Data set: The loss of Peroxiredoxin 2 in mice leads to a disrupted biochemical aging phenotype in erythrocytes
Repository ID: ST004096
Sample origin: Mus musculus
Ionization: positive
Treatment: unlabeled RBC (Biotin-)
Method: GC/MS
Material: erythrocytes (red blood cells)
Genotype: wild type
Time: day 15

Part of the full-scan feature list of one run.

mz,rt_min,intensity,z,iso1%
96.5,17.91,6.7e4,-,-
280.4,17.91,1.6e5,-,-
210.2,17.91,1.1e5,-,-
415.4,17.91,7.3e4,-,-
203.1,17.92,7.1e4,-,-
118.4,17.92,7.0e4,-,-
340.2,17.92,1.0e5,-,-
72.2,17.92,9.7e4,-,-
266.5,17.92,7.2e4,-,-
117.1,17.93,6.7e4,-,-
328.0,17.93,7.4e4,-,-
145.6,17.93,7.2e4,-,-
146.8,17.94,2.8e5,-,-
355.5,17.94,7.9e4,-,-
355.0,17.94,1.5e5,-,-
253.1,17.94,7.2e4,-,-
134.2,17.94,6.1e4,-,-
342.1,17.95,1.6e5,-,-
248.8,17.95,7.3e4,-,-
196.9,17.95,6.8e4,-,-
197.2,17.96,6.5e4,-,-
146.3,17.97,8.0e4,-,-
95.2,17.97,6.5e4,-,-
354.7,17.97,6.0e4,-,-
430.5,17.98,7.8e4,-,-
401.0,17.98,7.2e4,-,-
195.2,17.98,6.9e4,-,-
428.6,17.98,7.2e4,-,-
415.1,17.98,7.0e4,-,-
325.3,17.98,9.6e4,-,-
210.1,17.98,9.0e4,-,-
132.2,17.98,6.3e4,-,-
280.5,17.99,1.7e5,-,-
264.8,17.99,1.2e5,-,-
326.1,17.99,9.0e4,-,-
59.2,17.99,7.7e4,-,-
87.1,17.99,6.3e4,-,-
253.0,18.00,6.1e4,-,-
430.1,18.00,7.7e4,-,-
357.1,18.02,6.8e4,-,-
